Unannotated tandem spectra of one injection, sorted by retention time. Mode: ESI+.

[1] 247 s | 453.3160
114.090,"160" 209.156,"55" 209.166,"165" 226.199,"112" 299.151,"41" 304.250,"37" 322.248,"260" 322.268,"67" 323.251,"184" 340.257,"59" 340.273,"36" 366.089,"36" 397.115,"42" 418.327,"57" 435.335,"1000" 436.212,"36" 436.339,"396" 436.353,"146"

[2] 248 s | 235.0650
83.082,"91" 91.056,"95" 105.071,"124" 107.052,"334" 115.058,"104" 121.034,"89" 133.062,"121" 135.081,"380" 135.089,"325" 147.079,"188" 160.053,"267" 161.059,"377" 161.070,"163" 161.095,"560" 161.104,"309" 171.083,"229" 174.069,"185" 189.093,"1000"

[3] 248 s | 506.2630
87.047,"527" 127.071,"473" 146.069,"365" 187.086,"500" 207.012,"675" 313.097,"419" 318.193,"446" 347.939,"540" 377.022,"405" 390.936,"554" 393.083,"446" 393.282,"486" 402.221,"568" 445.320,"527" 450.294,"392" 461.074,"513" 491.287,"446" 499.187,"1000"

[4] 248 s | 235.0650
107.048,"241" 121.028,"173" 127.053,"68" 132.067,"77" 133.064,"183" 133.104,"86" 135.080,"322" 143.091,"103" 147.052,"81" 147.080,"165" 159.079,"92" 160.053,"195" 161.062,"252" 161.097,"377" 171.084,"151" 172.089,"74" 174.064,"152" 189.092,"1000"

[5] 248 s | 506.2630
104.109,"872" 120.077,"830" 158.005,"617" 164.063,"553" 239.145,"574" 242.154,"936" 306.184,"745" 375.164,"1000" 390.133,"596" 393.294,"574" 402.074,"596" 419.188,"574" 420.201,"681" 445.263,"702" 464.088,"723" 470.248,"617" 474.210,"617" 489.269,"681"

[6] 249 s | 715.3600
137.069,"337" 153.126,"407" 227.070,"500" 258.992,"407" 298.106,"453" 362.169,"302" 397.353,"465" 417.176,"326" 443.686,"349" 475.777,"453" 483.212,"314" 554.193,"314" 595.252,"384" 623.337,"500" 683.094,"756" 683.352,"1000" 687.992,"302" 697.146,"314"

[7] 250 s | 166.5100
77.036,"52" 77.046,"67" 79.055,"39" 84.957,"862" 84.963,"1000" 91.055,"48" 92.055,"48" 92.063,"39" 97.064,"39" 106.063,"39" 107.050,"69" 119.083,"41" 120.076,"54" 121.071,"100" 125.093,"83" 139.059,"43" 140.064,"48" 149.077,"57"

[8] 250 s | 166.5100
55.054,"59" 58.037,"157" 78.043,"62" 79.055,"206" 84.957,"729" 84.964,"1000" 91.054,"74" 93.036,"111" 98.069,"80" 98.959,"62" 105.073,"62" 107.043,"95" 120.078,"59" 121.023,"59" 123.064,"59" 124.089,"71" 139.055,"55" 151.040,"95"

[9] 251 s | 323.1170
143.007,"388" 160.115,"635" 162.103,"941" 162.948,"517" 164.152,"1000" 166.066,"341" 179.073,"553" 183.103,"482" 191.129,"353" 204.160,"376" 225.160,"329" 235.128,"894" 242.137,"353" 256.067,"435" 278.144,"494" 279.216,"329" 294.170,"447" 305.149,"765"

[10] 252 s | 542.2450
137.108,"369" 144.128,"417" 197.103,"345" 254.191,"393" 261.013,"429" 273.127,"631" 287.904,"429" 289.186,"381" 298.220,"488" 323.244,"476" 337.221,"345" 357.985,"369" 460.685,"560" 482.180,"429" 497.257,"345" 499.338,"357" 512.306,"1000" 520.250,"381"

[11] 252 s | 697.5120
100.115,"509" 201.122,"1000" 324.082,"544" 339.107,"526" 339.196,"526" 360.160,"403" 440.016,"438" 441.542,"754" 474.074,"491" 482.207,"579" 501.073,"403" 550.107,"842" 558.248,"438" 635.229,"579" 655.424,"526" 668.277,"632" 671.004,"438" 681.154,"421"

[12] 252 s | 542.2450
84.049,"461" 120.087,"865" 226.959,"692" 230.065,"558" 281.120,"634" 308.133,"596" 335.105,"577" 352.143,"1000" 362.246,"615" 396.163,"481" 407.240,"481" 444.175,"769" 455.223,"500" 463.711,"481" 469.952,"942" 471.351,"788" 507.209,"711" 526.165,"519"

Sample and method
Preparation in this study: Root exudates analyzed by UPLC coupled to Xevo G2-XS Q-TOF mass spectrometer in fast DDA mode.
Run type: pooled QC
Data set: CoverCrop RootExudates LCMS/MS DDA
Keywords: cover crops
